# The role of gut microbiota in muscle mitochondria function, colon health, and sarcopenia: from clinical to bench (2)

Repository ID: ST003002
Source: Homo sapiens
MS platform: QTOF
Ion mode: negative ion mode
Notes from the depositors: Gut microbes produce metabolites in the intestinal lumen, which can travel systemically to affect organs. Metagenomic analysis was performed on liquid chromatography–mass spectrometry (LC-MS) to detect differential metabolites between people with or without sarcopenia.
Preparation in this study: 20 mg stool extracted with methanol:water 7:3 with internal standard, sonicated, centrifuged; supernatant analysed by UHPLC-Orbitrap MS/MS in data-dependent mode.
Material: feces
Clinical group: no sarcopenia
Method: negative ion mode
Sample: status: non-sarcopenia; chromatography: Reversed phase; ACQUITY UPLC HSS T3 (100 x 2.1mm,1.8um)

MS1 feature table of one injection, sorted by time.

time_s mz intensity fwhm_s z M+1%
660 499.915 6.9e2 158 - -
661 113.926 4.7e2 20 - -
661 162.913 7.7e2 23 - -
662 258.864 8.0e2 11 - -
662 180.842 3.6e2 4 - -
662 340.866 7.3e2 4 - -
662 315.209 4.2e2 2 - -
663 97.931 9.7e2 5 - -
663 529.117 7.5e2 3 - -
663 199.850 6.9e2 15 - -
663 561.084 6.3e2 2 - -
663 479.082 5.8e2 2 - -
663 83.931 5.5e2 4 - -
663 86.954 5.0e2 4 - -
663 555.133 9.7e2 3 - -
663 82.954 5.3e2 2 - -
663 635.522 4.7e2 2 - -
664 115.949 5.6e2 6 - -
664 112.934 3.9e2 4 - -
667 153.868 4.1e2 6 - -
668 363.941 8.9e2 164 - -
668 113.926 5.4e2 16 - -
668 253.793 3.4e2 4 - -
670 84.938 2.8e2 2 - -
672 983.989 4.2e2 131 - -
672 161.881 3.6e2 3 - -
672 97.931 3.4e2 9 - -
673 391.260 5.7e2 3 - -
674 786.838 3.2e2 5 - -
677 190.944 3.5e2 10 - -
679 770.861 4.2e2 199 - -
679 235.819 3.0e2 5 - -
682 469.911 2.8e2 7 - -
683 466.305 4.4e2 19 - -
683 612.893 4.2e2 87 - -
685 786.838 3.4e2 24 - -
686 190.944 3.0e2 3 - -
686 253.793 2.7e2 4 - -
686 339.199 5.4e2 15 - -
687 197.807 3.3e2 3 - -
687 199.851 2.8e2 2 - -
689 500.912 5.1e2 183 - -
689 60.988 6.2e2 85 - -
690 114.989 3.9e2 34 - -
693 190.944 3.2e2 8 - -
693 162.913 5.0e2 9 - -
693 258.864 4.8e2 11 - -
693 97.931 3.8e2 10 - -
694 628.870 2.9e2 11 - -
695 311.168 2.8e2 3 - -
695 174.967 4.2e2 45 - -
696 650.865 5.6e2 160 - -
699 1036.991 6.7e2 273 - -
700 114.990 3.8e2 6 - -
700 162.913 3.3e2 6 - -
701 204.970 6.4e2 91 - -
701 249.963 4.6e2 76 - -
701 138.890 4.3e2 9 - -
701 258.864 4.6e2 14 - -
702 199.850 3.4e2 3 - -
702 340.866 7.9e2 4 - -
703 156.944 9.6e2 6 - -
703 520.908 9.4e2 138 - -
703 563.100 5.9e2 3 - -
703 325.183 3.1e2 3 - -
703 97.931 5.2e2 4 - -
703 317.224 5.1e2 5 - -
704 84.939 7.4e2 5 - -
704 243.916 3.6e2 5 - -
706 234.819 6.4e2 10 - -
706 79.958 4.0e2 22 - -
707 299.906 2.9e2 6 - -
709 529.866 6.4e2 175 - -
709 268.953 9.0e2 166 - -
710 634.888 6.1e2 108 - -
710 393.276 3.3e2 2 - -
711 983.988 2.8e2 5 - -
712 786.838 3.5e2 20 - -
712 656.882 3.0e2 9 - -
714 190.944 2.9e2 11 - -
714 955.967 3.1e2 12 - -
720 110.984 9.5e2 174 - -
720 364.938 8.4e2 141 - -
720 628.870 2.7e2 3 - -
721 226.977 9.3e2 70 - -
721 311.168 3.1e2 7 - -
722 114.989 4.5e2 17 - -
722 190.944 2.5e2 4 - -
724 485.280 4.7e2 3 - -
724 119.946 9.3e2 2 - -
724 156.944 8.0e2 3 - -
724 97.931 6.5e2 3 - -
724 84.939 4.0e2 2 - -
724 115.949 3.0e2 3 - -
725 79.958 5.1e2 8 - -
725 579.328 3.9e2 3 - -
725 118.969 6.3e2 2 - -
725 276.991 5.0e2 2 - -
726 467.276 9.8e2 4 - -
726 181.072 4.9e2 3 - -
